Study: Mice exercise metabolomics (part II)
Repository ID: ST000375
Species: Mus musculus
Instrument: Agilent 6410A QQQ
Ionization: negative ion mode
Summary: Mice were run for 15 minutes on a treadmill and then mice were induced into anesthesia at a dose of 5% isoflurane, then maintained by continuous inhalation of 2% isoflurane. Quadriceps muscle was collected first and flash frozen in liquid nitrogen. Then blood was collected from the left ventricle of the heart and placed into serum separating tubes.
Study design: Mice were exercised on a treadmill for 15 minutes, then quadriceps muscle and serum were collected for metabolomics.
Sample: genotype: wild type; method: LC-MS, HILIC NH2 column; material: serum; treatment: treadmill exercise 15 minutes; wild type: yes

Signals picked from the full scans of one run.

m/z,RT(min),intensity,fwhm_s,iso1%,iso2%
225.083,1.05,8.2e2,6,-,-
330.921,1.07,1.4e3,44,-,-
325.021,1.09,1.6e3,16,-,-
177.043,1.09,1.1e3,50,-,-
271.087,1.12,1.4e3,44,-,-
209.070,1.12,1.1e3,56,-,-
329.093,1.14,9.4e2,10,-,-
136.938,1.15,9.4e2,9,-,-
176.046,1.17,2.5e3,57,-,-
233.928,1.17,8.7e2,7,-,-
263.053,1.19,1.9e3,9,-,-
234.005,1.19,1.2e3,57,-,-
312.909,1.20,1.6e3,55,-,-
316.064,1.20,9.8e2,7,-,-
336.899,1.20,8.8e2,23,-,-
209.938,1.20,8.5e2,6,-,-
162.841,1.22,1.0e3,8,-,-
241.217,1.22,9.0e2,23,-,-
262.062,1.24,9.0e2,23,-,-
258.930,1.32,2.1e3,7,18,-
115.085,1.32,1.3e3,7,-,-
197.817,1.32,1.2e3,6,-,-
209.075,1.32,1.1e3,5,-,-
210.941,1.34,3.3e3,7,-,-
199.177,1.34,9.9e2,7,-,-
312.918,1.35,1.7e3,7,-,-
233.934,1.35,1.0e3,7,-,-
141.027,1.35,9.1e2,6,-,-
326.036,1.35,8.4e2,13,-,-
336.908,1.35,8.2e2,6,-,-
59.021,1.37,1.4e3,6,-,-
209.943,1.37,1.1e3,7,-,-
234.934,1.37,1.0e3,6,-,-
227.211,1.37,1.0e3,5,-,-
129.100,1.37,9.9e2,7,-,-
285.110,1.39,3.3e3,6,-,-
154.956,1.39,2.3e3,7,-,-
208.080,1.39,1.9e3,7,-,-
235.189,1.39,9.6e2,7,-,-
262.072,1.39,9.2e2,5,-,-
136.900,1.39,8.8e2,7,-,-
225.090,1.39,8.1e2,9,-,-
263.064,1.40,1.9e3,5,-,-
288.918,1.40,1.9e3,7,-,-
339.042,1.40,1.5e3,7,-,-
330.088,1.40,1.0e3,17,-,-
131.002,1.40,9.7e2,7,-,-
274.057,1.42,1.8e3,9,-,-
176.046,1.45,2.4e3,16,-,-
263.056,1.45,1.9e3,9,-,-
330.921,1.45,1.0e3,8,-,-
417.073,1.47,1.5e3,7,-,-
209.069,1.47,1.1e3,11,-,-
330.982,1.47,9.1e2,13,-,-
162.840,1.47,8.8e2,9,-,-
248.045,1.49,1.7e3,8,-,-
195.813,1.50,1.9e3,10,-,-
134.896,1.52,1.6e3,9,-,-
705.519,1.54,3.1e3,5,42,-
208.075,1.54,2.2e3,6,-,-
749.497,1.54,2.1e3,5,-,-
241.220,1.54,8.1e2,10,-,-
655.510,1.55,3.9e3,6,-,-
747.494,1.55,1.8e3,14,49,-
657.519,1.55,1.6e3,8,-,-
647.476,1.55,1.0e3,5,47,-
659.489,1.55,1.0e3,8,-,-
330.978,1.55,8.2e2,10,-,-
628.524,1.57,2.4e3,10,-,-
193.055,1.57,2.4e3,17,-,-
327.235,1.57,2.3e3,7,31,-
586.499,1.57,1.7e3,7,-,-
673.494,1.57,1.6e3,9,44,-
671.493,1.57,1.6e3,7,-,-
711.531,1.57,1.4e3,7,48,-
687.521,1.57,1.3e3,5,-,-
562.521,1.57,1.1e3,6,55,-
605.485,1.57,1.1e3,11,-,-
670.571,1.57,9.7e2,8,-,-
253.220,1.57,9.5e2,10,-,-
751.525,1.57,9.5e2,10,-,-
280.987,1.57,9.2e2,13,-,-
575.477,1.57,8.6e2,9,-,-
654.537,1.59,4.0e3,6,-,-
610.544,1.59,4.0e3,6,49,-
723.521,1.59,3.9e3,8,53,-
680.558,1.59,3.6e3,6,-,-
309.225,1.59,2.9e3,9,31,-
599.501,1.59,2.8e3,9,-,-
279.234,1.59,2.7e3,9,24,-
459.331,1.59,2.4e3,6,38,-
649.499,1.59,1.8e3,9,-,-
771.525,1.59,1.8e3,8,-,-
656.552,1.59,1.7e3,4,-,-
227.203,1.59,1.6e3,17,-,-
614.523,1.59,1.6e3,6,-,-
749.522,1.59,1.4e3,4,-,-
697.513,1.59,1.3e3,5,-,-
477.360,1.59,1.3e3,6,-,-
639.521,1.59,1.1e3,5,-,-
638.568,1.59,1.1e3,8,-,-
199.171,1.59,1.1e3,26,-,-
730.561,1.59,1.0e3,6,-,-
390.821,1.59,9.7e2,7,-,-
698.513,1.59,9.7e2,9,-,-
536.507,1.59,9.5e2,8,-,-
667.525,1.59,9.3e2,8,-,-
709.521,1.59,9.3e2,8,-,-
494.970,1.59,9.2e2,14,-,-
411.245,1.59,9.2e2,5,-,-
646.616,1.59,9.2e2,10,-,-
665.526,1.59,9.0e2,4,-,-
285.221,1.59,8.8e2,8,-,-
663.505,1.59,8.8e2,6,56,-
613.501,1.59,8.6e2,7,-,-
694.626,1.59,8.2e2,8,-,-
622.540,1.60,3.4e3,7,-,-
723.517,1.60,3.1e3,10,67,-
596.527,1.60,3.1e3,7,47,-
706.632,1.60,2.7e3,9,-,-
773.536,1.60,1.9e3,10,48,-
585.345,1.60,1.6e3,4,34,-
388.820,1.60,1.6e3,8,-,-
386.821,1.60,1.3e3,9,-,-
713.539,1.60,1.1e3,6,-,-
177.044,1.60,1.1e3,12,-,-
352.856,1.60,1.1e3,9,-,-
329.249,1.60,1.0e3,9,-,-
334.313,1.60,1.0e3,7,-,-
669.531,1.60,9.8e2,7,-,-
445.367,1.60,9.0e2,8,-,-
354.862,1.60,8.7e2,8,-,-
637.503,1.60,8.4e2,8,-,-
121.032,1.60,8.3e2,23,-,-
242.178,1.62,3.6e3,8,-,-
529.462,1.62,1.2e3,7,-,-
243.178,1.62,9.6e2,8,-,-
354.857,1.62,8.3e2,19,-,-
285.102,1.64,3.8e3,24,18,-
463.305,1.64,3.3e3,8,34,-
350.307,1.64,3.0e3,5,34,-
426.357,1.64,2.3e3,6,-,-
374.303,1.64,2.2e3,11,-,-
410.328,1.64,2.2e3,7,-,-
352.323,1.64,1.5e3,6,-,-
129.093,1.64,1.3e3,19,-,-
261.057,1.64,1.2e3,5,-,-
412.342,1.65,3.5e3,8,-,-
115.078,1.65,2.0e3,17,-,-
901.518,1.65,1.1e3,16,-,-
898.493,1.67,2.0e3,31,60,-
872.585,1.67,1.8e3,9,-,-
373.305,1.67,1.3e3,11,-,-
404.294,1.67,1.2e3,6,-,-
431.302,1.67,1.1e3,6,-,-
428.336,1.67,9.8e2,5,-,-
117.048,1.67,9.6e2,6,-,-
854.575,1.69,3.0e3,5,-,-
365.246,1.69,2.8e3,6,-,-
393.274,1.69,2.3e3,7,-,-
824.557,1.69,2.1e3,5,-,-
830.577,1.69,1.7e3,6,-,-
388.297,1.69,1.7e3,7,-,-
832.592,1.69,1.6e3,5,44,-
744.550,1.69,1.4e3,5,-,-
912.566,1.69,1.3e3,5,-,-
886.556,1.69,1.2e3,4,57,-
856.558,1.69,1.1e3,14,-,-
751.469,1.69,1.0e3,11,-,-
914.544,1.69,1.0e3,7,-,-
916.470,1.69,9.4e2,11,-,-
473.219,1.69,9.3e2,6,-,-
815.549,1.70,2.9e3,4,-,-
812.528,1.70,2.7e3,11,-,-
802.558,1.70,2.4e3,5,-,-
900.518,1.70,2.1e3,27,-,-
742.534,1.70,1.6e3,4,-,-
745.488,1.70,1.4e3,10,-,-
860.551,1.70,9.5e2,12,-,-
808.563,1.70,8.2e2,4,-,-
814.536,1.72,3.1e3,13,-,-
740.503,1.72,1.3e3,10,-,-
746.493,1.72,1.3e3,8,-,-
781.537,1.72,8.3e2,12,-,-
327.238,1.74,8.5e2,6,-,-
582.370,1.75,3.6e3,12,36,57
580.344,1.75,3.1e3,14,40,-
193.057,1.75,2.6e3,8,-,-
578.328,1.75,2.4e3,18,-,-
480.310,1.75,2.0e3,13,-,-
409.237,1.75,1.5e3,12,-,-
560.331,1.75,1.3e3,8,-,-
235.183,1.75,1.1e3,8,-,-
285.105,1.77,2.9e3,7,-,-
846.582,1.77,2.2e3,5,-,-
552.314,1.77,1.7e3,13,-,-
763.552,1.77,1.7e3,8,-,-
345.092,1.77,1.3e3,8,-,-
661.373,1.77,1.1e3,12,-,-
502.259,1.77,1.1e3,5,-,-
528.293,1.77,1.1e3,12,-,-
130.996,1.77,8.8e2,6,-,-
876.545,1.77,8.3e2,6,-,-
806.568,1.77,8.3e2,6,66,-
902.523,1.77,8.1e2,8,-,-
851.560,1.79,2.0e3,6,-,-
515.282,1.79,1.0e3,8,-,-
607.375,1.79,9.0e2,13,-,-
488.270,1.79,8.2e2,4,-,-
172.959,1.80,3.2e3,30,-,-
274.055,1.80,1.6e3,7,-,-
331.110,1.80,1.1e3,7,-,-
635.359,1.80,1.0e3,17,-,-
227.205,1.80,1.0e3,9,-,-
388.134,1.80,9.8e2,8,-,-
486.253,1.80,9.1e2,9,-,-
271.090,1.80,8.8e2,9,-,-
774.527,1.80,8.3e2,5,-,-
261.061,1.82,1.4e3,7,-,-
503.279,1.82,1.3e3,11,-,-
501.267,1.82,1.1e3,8,-,-
489.291,1.82,1.0e3,21,-,-
747.507,1.82,9.7e2,7,-,-
325.022,1.82,9.3e2,7,-,-
517.274,1.82,8.8e2,7,-,-
177.043,1.82,8.7e2,5,-,-
195.813,1.84,2.7e3,9,-,-
197.809,1.84,2.5e3,10,-,-
134.897,1.84,2.3e3,6,-,-
487.285,1.84,1.7e3,21,-,-
199.807,1.84,1.3e3,10,-,-
433.288,1.84,1.2e3,8,-,-
470.257,1.84,1.1e3,12,-,-
462.288,1.84,9.0e2,8,-,-
141.018,1.85,2.2e3,13,-,-
449.288,1.85,1.2e3,22,-,-
263.117,1.85,8.3e2,36,-,-
391.263,1.87,2.7e3,14,-,-
374.301,1.87,2.7e3,14,-,-
366.310,1.87,1.1e3,6,-,-
404.291,1.87,1.1e3,32,-,-
760.530,1.87,8.5e2,17,-,-
763.535,1.89,3.4e3,6,-,-
774.539,1.89,3.3e3,13,-,-
242.177,1.89,3.3e3,17,-,-
426.355,1.89,2.6e3,18,-,-
410.328,1.89,2.2e3,18,-,-
786.514,1.89,2.2e3,13,-,-
740.511,1.89,1.6e3,10,-,-
436.288,1.89,1.5e3,19,-,-
210.104,1.89,1.5e3,7,-,-
447.275,1.89,1.4e3,17,45,-
745.500,1.89,1.3e3,5,-,-
428.338,1.89,1.2e3,27,-,-
585.348,1.89,1.2e3,21,-,-
557.332,1.89,1.1e3,14,-,-
901.528,1.89,1.1e3,15,-,-
419.274,1.89,8.4e2,7,-,-
769.534,1.90,2.4e3,5,-,-
737.534,1.90,1.4e3,14,-,-
473.227,1.90,1.0e3,5,-,-
738.518,1.90,8.1e2,24,-,-
748.517,1.92,2.2e3,14,-,-
770.545,1.92,2.1e3,4,-,-
886.563,1.92,1.0e3,19,-,-
739.528,1.94,8.1e2,17,-,-
762.533,1.95,3.6e3,8,-,-
763.546,1.95,2.8e3,8,-,-
876.581,1.95,2.8e3,12,58,-
773.535,1.95,2.8e3,15,-,-
912.570,1.95,1.4e3,13,-,-
433.294,1.95,1.2e3,13,-,-
722.495,1.95,1.1e3,11,-,-
720.473,1.95,9.3e2,16,-,-
915.574,1.95,8.2e2,8,-,-
873.693,1.97,3.7e3,8,-,-
802.563,1.97,3.3e3,13,55,-
599.501,1.97,3.1e3,15,-,-
778.558,1.97,3.1e3,14,58,76
828.566,1.97,2.6e3,12,-,-
776.557,1.97,2.6e3,14,62,-
744.555,1.97,2.4e3,12,-,-
830.584,1.97,2.4e3,14,56,-
742.542,1.97,2.1e3,9,-,-
649.501,1.97,2.0e3,14,-,-
657.540,1.97,2.0e3,9,-,-
751.537,1.97,1.9e3,7,-,-
749.522,1.97,1.8e3,8,-,-
644.502,1.97,1.6e3,13,-,-
745.512,1.97,1.6e3,6,-,-
721.482,1.97,1.6e3,16,-,-
630.508,1.97,1.5e3,8,-,-
586.496,1.97,1.5e3,13,53,54
671.587,1.97,1.4e3,17,-,-
644.594,1.97,1.4e3,13,-,-
687.553,1.97,1.2e3,8,-,-
563.526,1.97,1.2e3,15,-,-
755.560,1.97,9.8e2,7,-,-
613.506,1.97,9.6e2,9,-,-
641.521,1.97,8.8e2,12,-,-
353.324,1.97,8.6e2,10,-,-
832.589,1.99,3.6e3,11,49,94
854.580,1.99,3.5e3,13,61,86
812.539,1.99,3.0e3,11,55,-
529.462,1.99,2.7e3,10,41,-
771.538,1.99,2.4e3,14,69,-
329.247,1.99,2.4e3,15,-,-
673.496,1.99,2.3e3,13,42,-
775.565,1.99,2.2e3,5,-,-
227.201,1.99,2.1e3,26,-,-
285.222,1.99,2.1e3,12,-,-
692.621,1.99,1.8e3,10,-,-
639.537,1.99,1.8e3,11,-,-
631.497,1.99,1.6e3,14,49,-
750.524,1.99,1.6e3,9,-,-
711.541,1.99,1.6e3,12,-,-
713.544,1.99,1.6e3,14,-,-
756.559,1.99,1.4e3,14,52,-
665.531,1.99,1.3e3,14,-,-
715.565,1.99,1.2e3,11,-,-
667.542,1.99,1.2e3,14,-,-
460.326,1.99,1.2e3,17,-,-
755.569,1.99,1.2e3,8,-,-
714.553,1.99,1.2e3,12,-,-
689.529,1.99,1.1e3,13,-,-
906.615,1.99,1.1e3,12,66,-
366.327,1.99,1.0e3,5,-,-
578.553,1.99,1.0e3,12,-,-
307.263,1.99,1.0e3,8,-,-
668.567,1.99,9.9e2,12,-,-
645.489,1.99,9.6e2,10,-,-
659.537,1.99,9.5e2,13,-,-
716.555,1.99,8.9e2,8,-,-
637.518,1.99,8.9e2,7,-,-
694.635,2.00,3.9e3,12,43,20
598.500,2.00,3.8e3,15,-,-
572.482,2.00,3.8e3,16,44,52
412.343,2.00,3.7e3,18,-,-
685.585,2.00,3.7e3,9,61,-
810.675,2.00,3.2e3,11,64,58
751.459,2.00,2.9e3,10,-,-
334.312,2.00,2.8e3,14,33,-
808.644,2.00,2.7e3,8,70,-
824.599,2.00,2.5e3,5,-,-
459.325,2.00,2.3e3,17,-,-
536.504,2.00,2.2e3,14,40,-
303.232,2.00,2.2e3,12,-,-
908.606,2.00,2.1e3,9,52,35
253.217,2.00,2.1e3,11,-,-
614.526,2.00,2.0e3,15,51,-
697.500,2.00,1.9e3,14,64,-
695.625,2.00,1.8e3,7,43,-
671.486,2.00,1.6e3,14,-,-
719.469,2.00,1.6e3,17,-,-
308.294,2.00,1.5e3,15,-,-
658.570,2.00,1.5e3,14,-,-
860.604,2.00,1.5e3,11,-,-
386.818,2.00,1.2e3,29,-,-
387.275,2.00,1.2e3,9,-,-
616.510,2.00,1.2e3,13,-,-
642.557,2.00,1.1e3,13,-,-
754.560,2.00,1.1e3,11,-,-
637.510,2.00,1.1e3,12,-,-
673.584,2.00,1.1e3,9,-,-
618.522,2.00,9.6e2,15,-,-
311.234,2.00,9.3e2,10,-,-
427.353,2.00,8.2e2,11,-,-
350.307,2.02,3.3e3,20,29,-
648.628,2.02,2.9e3,12,49,-
670.587,2.02,2.8e3,14,-,-
473.220,2.02,1.9e3,14,40,-
364.359,2.02,1.9e3,14,-,-
638.571,2.02,1.8e3,14,-,-
634.614,2.02,1.8e3,12,-,-
620.595,2.02,1.8e3,13,-,-
758.573,2.02,1.5e3,14,-,-
414.296,2.02,1.3e3,6,-,-
445.360,2.02,1.1e3,6,-,-
305.246,2.02,1.1e3,10,-,-
165.074,2.02,1.1e3,6,-,-
650.520,2.02,1.0e3,7,-,-
550.521,2.02,9.8e2,9,-,-
165.042,2.02,8.7e2,12,-,-
368.318,2.02,8.2e2,21,-,-
256.237,2.04,3.7e3,15,-,-
282.253,2.04,2.8e3,13,-,-
562.519,2.04,2.1e3,13,-,-
731.562,2.04,1.3e3,14,-,-
361.259,2.04,9.6e2,21,-,-
297.242,2.04,8.9e2,10,-,-
352.322,2.05,2.5e3,23,-,-
672.588,2.09,1.1e3,5,-,-
447.272,2.09,8.6e2,7,-,-
403.279,2.10,1.2e3,11,-,-
163.062,2.10,9.7e2,23,-,-
199.806,2.10,9.3e2,25,-,-
241.089,2.10,8.2e2,12,-,-
313.090,2.12,1.2e3,16,-,-
197.808,2.15,2.1e3,30,-,-
285.103,2.17,1.4e3,22,-,-
